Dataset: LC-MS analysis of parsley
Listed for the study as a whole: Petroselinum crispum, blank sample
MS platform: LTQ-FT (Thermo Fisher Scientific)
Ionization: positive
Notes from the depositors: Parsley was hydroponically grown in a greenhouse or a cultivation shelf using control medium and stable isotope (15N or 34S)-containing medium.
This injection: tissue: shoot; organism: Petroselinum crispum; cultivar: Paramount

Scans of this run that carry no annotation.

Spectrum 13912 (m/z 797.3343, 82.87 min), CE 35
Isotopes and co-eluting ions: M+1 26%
271.054 (999), 409.282 (100), 424.222 (42), 425.168 (65), 426.249 (50), 427.159 (98), 647.402 (46), 665.278 (604), 779.388 (67)

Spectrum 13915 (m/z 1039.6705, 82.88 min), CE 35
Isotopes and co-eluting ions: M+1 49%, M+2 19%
502.418 (346), 520.407 (999), 534.505 (77), 623.459 (78)

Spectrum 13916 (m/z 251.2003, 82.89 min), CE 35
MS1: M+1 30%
95.105 (76), 97.036 (74), 109.044 (99), 119.078 (57), 121.081 (142), 123.091 (110), 133.128 (142), 135.040 (190), 137.064 (138), 145.080 (62), 149.128 (81), 151.128 (100), 155.092 (72), 159.145 (57), 169.061 (73), 181.093 (66), 187.103 (80), 191.178 (51), 195.178 (124), 209.168 (52), 215.209 (999), 233.203 (843)

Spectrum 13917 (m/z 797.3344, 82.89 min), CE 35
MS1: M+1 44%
271.029 (999), 409.255 (75), 425.181 (91), 426.237 (40), 427.149 (85), 647.377 (55), 665.317 (660), 778.528 (64), 779.555 (68)

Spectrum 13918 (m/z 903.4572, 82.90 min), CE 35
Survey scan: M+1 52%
277.160 (82), 289.223 (108), 307.233 (921), 471.166 (999), 884.445 (53)

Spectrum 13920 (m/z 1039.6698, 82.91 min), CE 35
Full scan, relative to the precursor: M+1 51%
502.440 (326), 520.481 (999), 534.426 (63), 623.396 (71)

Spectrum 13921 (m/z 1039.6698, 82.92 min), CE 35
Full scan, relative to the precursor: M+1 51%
502.404 (386), 503.407 (72), 520.405 (999), 521.361 (175), 534.442 (78), 623.287 (80)

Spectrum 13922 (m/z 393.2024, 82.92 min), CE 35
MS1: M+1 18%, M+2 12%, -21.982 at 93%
151.054 (72), 154.958 (400), 203.202 (84), 226.069 (107), 227.141 (75), 229.224 (114), 245.061 (116), 255.018 (128), 257.206 (254), 266.905 (69), 275.055 (69), 289.325 (91), 295.143 (70), 307.384 (88), 318.377 (110), 335.259 (109), 347.136 (108), 357.429 (137), 365.252 (154), 375.401 (797), 378.310 (999), 384.166 (102)

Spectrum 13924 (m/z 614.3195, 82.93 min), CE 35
315.336 (245), 328.185 (388), 351.214 (146), 412.259 (148), 422.331 (165), 426.329 (134), 463.162 (155), 479.193 (162), 519.454 (159), 520.445 (150), 521.492 (132), 526.654 (224), 532.509 (171), 567.860 (459), 569.555 (144), 579.004 (210), 590.780 (180), 595.448 (681), 596.255 (999), 597.117 (151), 602.193 (248), 605.949 (186)

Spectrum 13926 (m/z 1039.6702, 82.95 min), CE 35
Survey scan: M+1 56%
502.443 (307), 503.522 (57), 520.389 (999), 521.404 (142), 534.458 (59), 623.321 (74)

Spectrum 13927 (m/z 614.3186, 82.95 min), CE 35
269.193 (139), 304.963 (217), 328.388 (315), 379.403 (114), 412.285 (130), 425.173 (140), 428.115 (410), 448.212 (145), 482.339 (174), 511.731 (134), 514.339 (145), 540.431 (227), 554.739 (121), 558.026 (130), 568.271 (539), 571.214 (240), 577.509 (226), 585.432 (118), 589.215 (117), 595.803 (999), 596.629 (418), 604.354 (146)

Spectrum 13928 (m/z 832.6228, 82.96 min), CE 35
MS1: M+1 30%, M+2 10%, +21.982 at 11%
337.396 (43), 419.427 (192), 496.446 (999)
